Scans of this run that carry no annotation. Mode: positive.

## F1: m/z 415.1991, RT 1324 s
369.199 ... 999, 333.176 ... 581, 211.066 ... 323, 351.194 ... 275, 369.180 ... 170, 181.057 ... 163, 239.065 ... 98, 387.195 ... 75, 189.070 ... 70, 240.067 ... 69

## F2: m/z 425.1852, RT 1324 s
389.178 ... 999, 192.019 ... 936, 227.042 ... 636, 244.037 ... 527, 140.058 ... 400, 55.938 ... 379, 335.203 ... 309, 240.042 ... 262

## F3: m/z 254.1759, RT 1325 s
208.167 ... 999, 154.073 ... 329, 180.178 ... 133, 122.095 ... 73, 195.916 ... 46

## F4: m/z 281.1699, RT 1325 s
265.021 ... 999, 179.000 ... 821, 248.987 ... 629, 150.023 ... 451, 149.023 ... 337, 136.987 ... 287, 151.030 ... 226, 249.005 ... 194, 149.033 ... 112, 79.054 ... 55

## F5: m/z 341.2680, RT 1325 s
116.073 ... 999, 152.058 ... 660, 70.065 ... 520, 182.112 ... 386, 111.077 ... 264, 165.063 ... 230, 167.009 ... 185, 70.073 ... 180, 86.099 ... 166, 171.120 ... 140

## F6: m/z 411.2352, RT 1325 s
337.156 ... 999, 313.142 ... 963, 266.126 ... 222

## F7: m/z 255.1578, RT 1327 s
237.073 ... 999, 181.073 ... 639, 237.059 ... 563, 127.056 ... 376, 154.069 ... 335, 209.069 ... 184, 181.083 ... 128, 179.062 ... 128, 167.995 ... 124, 140.055 ... 113

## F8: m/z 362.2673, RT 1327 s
362.269 ... 999, 344.253 ... 469, 162.090 ... 191, 246.190 ... 83, 176.105 ... 39, 233.186 ... 23, 316.267 ... 21

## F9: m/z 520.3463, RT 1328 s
305.245 ... 999, 485.317 ... 650, 109.065 ... 389, 485.290 ... 205, 305.265 ... 163, 93.071 ... 120, 323.249 ... 112, 127.042 ... 70, 467.298 ... 67, 365.255 ... 59

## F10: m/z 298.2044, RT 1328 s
282.053 ... 999, 266.020 ... 621, 208.039 ... 238, 249.989 ... 228, 192.001 ... 114, 207.032 ... 89, 248.991 ... 65, 179.999 ... 55, 249.976 ... 49

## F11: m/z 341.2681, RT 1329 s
116.069 ... 999, 70.068 ... 740, 152.059 ... 450, 165.068 ... 367, 86.100 ... 324, 182.122 ... 321, 69.073 ... 303, 198.148 ... 290, 114.051 ... 271, 229.041 ... 240

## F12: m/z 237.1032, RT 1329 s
237.107 ... 999, 165.904 ... 738, 170.060 ... 398, 132.905 ... 286, 149.906 ... 280, 128.062 ... 259, 207.092 ... 220, 177.016 ... 203, 143.075 ... 183, 132.988 ... 176

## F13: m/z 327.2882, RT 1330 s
98.984 ... 999, 215.024 ... 510, 152.059 ... 235, 152.065 ... 208, 168.054 ... 145, 309.217 ... 118, 77.042 ... 108, 251.048 ... 107, 80.977 ... 61, 174.999 ... 59

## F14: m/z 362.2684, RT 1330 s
362.269 ... 999, 344.248 ... 223, 344.266 ... 122, 162.091 ... 113, 232.167 ... 83, 246.193 ... 45, 176.099 ... 30, 163.100 ... 29, 190.122 ... 24, 188.011 ... 24

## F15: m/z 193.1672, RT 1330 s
135.095 ... 999, 137.104 ... 845, 136.098 ... 401, 193.169 ... 382, 151.045 ... 338, 67.055 ... 169, 119.084 ... 150, 131.062 ... 79, 56.969 ... 52, 53.043 ... 50

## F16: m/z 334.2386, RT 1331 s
316.230 ... 999, 298.224 ... 460, 316.266 ... 135, 259.104 ... 123, 218.187 ... 112, 145.088 ... 46

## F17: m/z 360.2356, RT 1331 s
307.182 ... 999, 289.178 ... 465, 325.208 ... 329, 306.223 ... 319, 279.202 ... 305, 243.157 ... 213, 81.070 ... 164, 307.244 ... 160, 173.094 ... 120, 169.091 ... 119

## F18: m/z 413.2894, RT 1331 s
413.295 ... 999, 367.162 ... 942, 301.135 ... 711

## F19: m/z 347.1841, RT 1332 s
347.183 ... 999, 329.202 ... 119, 120.080 ... 24

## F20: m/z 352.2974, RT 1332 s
282.173 ... 999, 207.102 ... 571, 306.110 ... 520, 292.099 ... 508, 149.025 ... 363, 286.224 ... 168, 247.107 ... 156

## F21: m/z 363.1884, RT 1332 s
363.186 ... 999, 261.034 ... 194, 317.126 ... 160, 162.060 ... 153, 266.141 ... 98, 169.052 ... 78, 292.186 ... 51, 204.104 ... 43

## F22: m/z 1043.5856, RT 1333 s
592.290 ... 999, 593.270 ... 936, 593.315 ... 925, 592.309 ... 462, 894.458 ... 426, 217.129 ... 419, 462.204 ... 316, 245.129 ... 297, 592.333 ... 231, 461.219 ... 102

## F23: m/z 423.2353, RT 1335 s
423.241 ... 999, 227.038 ... 356, 280.223 ... 211, 369.163 ... 182, 349.143 ... 177, 262.215 ... 153, 241.007 ... 147, 195.012 ... 132, 242.052 ... 98, 405.220 ... 63

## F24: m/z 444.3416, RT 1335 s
444.338 ... 999, 227.041 ... 330, 225.026 ... 275, 366.162 ... 164, 181.032 ... 132, 70.068 ... 102, 312.096 ... 87, 309.077 ... 86, 112.086 ... 26

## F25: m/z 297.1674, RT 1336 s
281.048 ... 999, 265.018 ... 748, 248.992 ... 674, 190.999 ... 280, 207.030 ... 252, 192.988 ... 122, 203.000 ... 118, 205.017 ... 118, 73.047 ... 102, 176.979 ... 55

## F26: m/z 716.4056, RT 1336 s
368.156 ... 999, 350.160 ... 487, 589.309 ... 474, 367.152 ... 374, 227.046 ... 196, 386.174 ... 192, 228.043 ... 98

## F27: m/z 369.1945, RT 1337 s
211.068 ... 999, 333.170 ... 455, 181.055 ... 298, 211.056 ... 268, 167.056 ... 262, 239.069 ... 257, 351.175 ... 138, 351.212 ... 138, 239.054 ... 114, 369.191 ... 106

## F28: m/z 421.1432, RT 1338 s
367.159 ... 999, 349.146 ... 974, 239.035 ... 677, 179.004 ... 670, 385.152 ... 573, 375.214 ... 565, 367.128 ... 400, 227.043 ... 314, 227.030 ... 251, 380.138 ... 244

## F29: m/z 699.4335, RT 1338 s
699.433 ... 999, 369.197 ... 734, 351.180 ... 200, 211.062 ... 127, 333.182 ... 85, 240.065 ... 59, 333.163 ... 31

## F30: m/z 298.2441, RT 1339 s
282.047 ... 999, 266.013 ... 717, 249.986 ... 552, 74.048 ... 178, 249.969 ... 123, 191.993 ... 107, 67.055 ... 106, 176.989 ... 103, 208.030 ... 75, 177.986 ... 69

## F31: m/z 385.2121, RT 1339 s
242.149 ... 999, 227.037 ... 125, 143.082 ... 124, 255.035 ... 100, 239.031 ... 96, 67.054 ... 51

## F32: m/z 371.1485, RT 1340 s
266.998 ... 999, 355.071 ... 439, 250.968 ... 386, 73.049 ... 319, 281.053 ... 197, 248.985 ... 148, 265.023 ... 79, 129.058 ... 68, 265.011 ... 67, 222.941 ... 55

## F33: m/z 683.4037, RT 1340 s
353.221 ... 999, 353.236 ... 428, 323.253 ... 289, 683.406 ... 173, 647.315 ... 126, 324.257 ... 119, 116.073 ... 53

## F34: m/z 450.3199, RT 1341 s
450.314 ... 999, 337.169 ... 377, 386.306 ... 231, 248.032 ... 92, 120.080 ... 32, 107.087 ... 30

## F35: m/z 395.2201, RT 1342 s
335.225 ... 999, 279.242 ... 684, 279.224 ... 304, 233.222 ... 278, 194.121 ... 253, 307.168 ... 239, 261.229 ... 220, 243.218 ... 213, 69.072 ... 189, 280.848 ... 152

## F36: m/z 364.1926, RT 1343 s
364.189 ... 999, 168.075 ... 89, 86.098 ... 21

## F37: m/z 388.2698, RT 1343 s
355.069 ... 999, 267.000 ... 874, 250.965 ... 400, 73.049 ... 268, 281.051 ... 198, 248.987 ... 165, 129.056 ... 146, 371.091 ... 98, 339.038 ... 69, 275.193 ... 67

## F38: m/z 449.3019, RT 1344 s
449.301 ... 999, 359.211 ... 210, 353.157 ... 208, 431.275 ... 154, 129.071 ... 42

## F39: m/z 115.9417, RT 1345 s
70.065 ... 999, 74.932 ... 392, 55.939 ... 180, 57.938 ... 151, 55.060 ... 116, 55.935 ... 106, 69.932 ... 95, 57.072 ... 86, 56.966 ... 85, 68.047 ... 70

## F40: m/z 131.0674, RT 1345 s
72.938 ... 999, 71.932 ... 571, 90.904 ... 212, 89.937 ... 162, 55.937 ... 144, 89.943 ... 141, 131.068 ... 93, 84.039 ... 82, 56.966 ... 73, 77.038 ... 59

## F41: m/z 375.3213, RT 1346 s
375.319 ... 999, 310.271 ... 933, 271.000 ... 396, 357.175 ... 260, 312.209 ... 243, 269.018 ... 226, 357.302 ... 201, 95.088 ... 201, 133.103 ... 198, 175.107 ... 182

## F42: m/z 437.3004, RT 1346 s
391.181 ... 999, 335.136 ... 231, 419.219 ... 172, 163.070 ... 161

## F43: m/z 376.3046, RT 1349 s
277.227 ... 999, 295.234 ... 756, 67.058 ... 327, 159.113 ... 101

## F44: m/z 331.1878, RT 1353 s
331.190 ... 999, 98.983 ... 331, 81.074 ... 165, 195.143 ... 128, 295.040 ... 118, 141.068 ... 82, 149.134 ... 56, 57.036 ... 52, 313.168 ... 41, 67.055 ... 38

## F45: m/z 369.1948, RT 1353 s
369.194 ... 999, 351.181 ... 992, 282.106 ... 431, 237.086 ... 284, 225.074 ... 240, 251.091 ... 178, 333.183 ... 176, 333.153 ... 146, 195.065 ... 134, 300.104 ... 111

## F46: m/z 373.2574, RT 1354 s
268.994 ... 999, 73.048 ... 595, 252.964 ... 504, 267.006 ... 391, 357.069 ... 251, 269.012 ... 247, 268.002 ... 218, 224.933 ... 213, 283.051 ... 179, 251.976 ... 141

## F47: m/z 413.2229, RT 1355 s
353.198 ... 999, 351.171 ... 262, 335.188 ... 188, 367.172 ... 159, 211.061 ... 151, 335.204 ... 142, 395.196 ... 82, 413.222 ... 63, 317.184 ... 55, 335.177 ... 47

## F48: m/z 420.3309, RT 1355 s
357.265 ... 999, 295.218 ... 605, 357.245 ... 571, 119.079 ... 220, 118.065 ... 219, 83.088 ... 206, 171.105 ... 198, 155.109 ... 125, 81.072 ... 91, 135.119 ... 59

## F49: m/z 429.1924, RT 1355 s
369.189 ... 999, 351.155 ... 818, 369.161 ... 418, 367.153 ... 297, 333.148 ... 244, 411.191 ... 213, 429.192 ... 204, 349.141 ... 197, 391.185 ... 195, 384.146 ... 165

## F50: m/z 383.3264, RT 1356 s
365.324 ... 999, 282.089 ... 439, 177.129 ... 348, 151.109 ... 321, 239.031 ... 303, 225.033 ... 294, 337.195 ... 240, 283.216 ... 220, 56.948 ... 148, 119.083 ... 71

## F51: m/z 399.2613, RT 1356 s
399.264 ... 999, 339.204 ... 515, 339.232 ... 344, 353.219 ... 226, 195.090 ... 75, 159.074 ... 51, 128.060 ... 45, 175.018 ... 35

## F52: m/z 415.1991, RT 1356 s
369.192 ... 999, 211.063 ... 310, 333.173 ... 196, 351.178 ... 118, 181.055 ... 84, 251.094 ... 50, 225.079 ... 45, 240.070 ... 45, 237.074 ... 41

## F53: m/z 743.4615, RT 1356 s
413.221 ... 999, 353.205 ... 985, 743.456 ... 584, 353.225 ... 383, 353.186 ... 276, 723.388 ... 266, 369.196 ... 174, 565.260 ... 117, 335.184 ... 90, 335.164 ... 60

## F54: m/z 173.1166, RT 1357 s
90.904 ... 999, 67.056 ... 713, 131.933 ... 349, 76.024 ... 327, 132.002 ... 246, 55.041 ... 238, 103.030 ... 217, 55.936 ... 214, 79.058 ... 190, 55.057 ... 172

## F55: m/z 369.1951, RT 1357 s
211.060 ... 999, 333.173 ... 477, 351.193 ... 327, 240.061 ... 229, 351.171 ... 201, 333.155 ... 172, 237.084 ... 155, 153.021 ... 149, 167.037 ... 139, 239.054 ... 124

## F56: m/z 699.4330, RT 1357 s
369.189 ... 999, 333.176 ... 124, 211.063 ... 117, 351.184 ... 108, 387.204 ... 64

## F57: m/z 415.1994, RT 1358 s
369.193 ... 999, 211.062 ... 282, 351.181 ... 270, 333.174 ... 198, 181.046 ... 49, 225.076 ... 44, 387.201 ... 43

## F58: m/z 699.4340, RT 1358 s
699.430 ... 999, 369.197 ... 775, 351.183 ... 215, 333.191 ... 128, 211.063 ... 93, 351.166 ... 36, 333.158 ... 35

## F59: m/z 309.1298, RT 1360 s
309.128 ... 999, 165.088 ... 221, 273.205 ... 130, 131.087 ... 125, 67.056 ... 113, 105.069 ... 92, 163.115 ... 75, 81.067 ... 71, 59.930 ... 61, 79.048 ... 53

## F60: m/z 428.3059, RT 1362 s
428.304 ... 999, 356.262 ... 137, 387.158 ... 92, 289.141 ... 40, 72.081 ... 20

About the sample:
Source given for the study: vinegar
Instrument: Agilent 5977B,  TripleTOF5600
Material: commercial vinegar
Dataset: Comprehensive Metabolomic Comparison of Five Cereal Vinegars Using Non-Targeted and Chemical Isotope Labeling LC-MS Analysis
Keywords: GC-MS, LC-MS
Accession: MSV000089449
